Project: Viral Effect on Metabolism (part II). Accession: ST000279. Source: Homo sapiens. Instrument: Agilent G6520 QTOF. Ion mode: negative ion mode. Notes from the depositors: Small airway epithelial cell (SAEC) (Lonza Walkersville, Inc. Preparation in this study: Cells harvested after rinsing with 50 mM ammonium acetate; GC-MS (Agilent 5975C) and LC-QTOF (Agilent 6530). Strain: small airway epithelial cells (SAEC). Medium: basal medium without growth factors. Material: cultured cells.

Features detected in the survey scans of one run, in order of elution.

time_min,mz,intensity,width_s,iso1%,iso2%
19.56,463.998,2.5e3,11,-,-
19.56,423.277,2.4e3,182,-,-
19.57,417.264,1.5e3,22,-,-
19.59,186.978,1.8e3,21,-,-
19.61,345.011,1.2e3,66,-,-
19.67,253.070,2.8e3,21,19,-
19.67,487.282,1.9e3,69,42,-
19.67,171.138,1.7e3,300,-,-
19.67,188.938,1.4e3,61,-,-
19.69,297.202,2.1e3,183,-,-
19.69,263.039,1.8e3,44,-,-
19.72,445.290,1.2e3,12,-,-
19.76,270.879,1.2e3,13,-,-
19.77,511.286,1.3e3,6,-,-
19.79,511.294,1.3e3,15,-,-
19.79,214.915,1.2e3,10,-,-
19.81,318.148,1.3e3,213,-,-
19.84,196.995,3.0e3,159,-,-
19.84,186.981,1.7e3,7,-,-
19.84,474.281,1.5e3,42,-,-
19.86,382.548,1.7e3,15,-,-
19.86,499.277,1.2e3,74,-,-
19.87,744.083,3.1e3,11,29,-
19.89,371.538,3.6e3,8,-,-
19.89,450.315,2.8e3,168,-,-
19.89,186.976,2.1e3,7,-,-
19.89,448.269,2.1e3,187,-,-
19.89,339.029,1.3e3,11,-,-
19.91,419.273,1.6e3,18,-,-
19.91,195.034,1.3e3,28,-,-
19.92,463.291,2.3e3,62,38,-
19.94,232.178,1.7e3,225,-,-
19.96,330.995,1.6e3,140,-,-
19.97,271.029,3.0e3,106,-,-
19.99,445.286,1.3e3,28,-,-
19.99,176.982,1.3e3,38,-,-
20.01,263.039,1.7e3,55,-,-
20.01,608.382,1.5e3,75,-,-
20.04,365.229,2.1e3,30,-,-
20.06,347.212,1.9e3,99,-,-
20.09,565.321,1.5e3,77,-,-
20.09,417.269,1.5e3,78,-,-
20.11,186.977,1.8e3,10,-,-
20.12,220.066,1.5e3,36,-,-
20.12,345.015,1.2e3,24,-,-
20.14,276.222,3.6e3,284,-,-
20.14,391.250,2.0e3,152,-,-
20.14,519.932,1.7e3,9,-,-
20.16,503.956,3.8e3,9,-,-
20.16,156.947,3.4e3,30,-,-
20.16,402.010,2.8e3,8,-,-
20.17,271.078,1.8e3,16,29,-
20.19,205.054,1.8e3,150,-,-
20.21,255.024,1.6e3,67,-,-
20.21,583.341,1.6e3,9,-,-
20.24,253.069,3.1e3,41,-,-
20.26,247.054,4.1e3,145,-,-
20.26,286.048,1.5e3,45,-,-
20.26,419.272,1.5e3,35,-,-
20.27,274.053,1.5e3,50,-,-
20.31,365.232,2.0e3,21,-,-
20.31,463.289,1.7e3,21,-,-
20.32,520.916,3.7e3,9,-,-
20.32,542.900,1.6e3,9,-,-
20.34,526.922,1.8e3,7,-,-
20.34,477.328,1.7e3,26,-,-
20.36,186.977,2.3e3,61,-,-
20.36,475.301,1.5e3,18,-,-
20.36,414.252,1.3e3,125,-,-
20.44,180.994,1.3e3,16,-,-
20.47,545.943,1.8e3,24,-,-
20.47,195.035,1.3e3,22,-,-
20.49,760.194,1.6e3,20,44,-
20.51,587.964,2.6e3,22,-,-
20.51,932.286,1.8e3,26,-,-
20.51,535.085,1.2e3,13,-,-
20.52,263.475,2.8e3,19,-,-
20.52,516.974,2.5e3,19,50,-
20.54,408.011,2.9e3,25,-,-
20.54,346.055,2.8e3,23,-,-
20.54,581.899,1.3e3,27,-,-
20.56,448.001,2.8e3,27,-,-
20.56,516.021,2.2e3,23,-,-
20.56,392.903,1.4e3,23,-,-
20.56,623.943,1.3e3,24,43,64
20.57,547.943,2.8e3,23,-,-
20.57,521.005,1.5e3,19,-,-
20.59,134.047,3.0e3,21,-,-
20.59,176.934,1.8e3,10,-,-
20.61,158.925,3.7e3,22,-,-
20.61,591.330,1.5e3,16,-,-
20.66,307.012,1.3e3,27,-,-
20.69,337.234,1.3e3,45,-,-
20.72,186.975,2.5e3,12,-,-
20.76,463.286,1.7e3,13,-,-
20.77,227.202,1.7e3,220,-,-
20.77,489.284,1.6e3,18,-,-
20.79,235.181,1.4e3,44,-,-
20.81,337.898,1.4e3,67,-,-
20.84,325.022,2.0e3,13,-,-
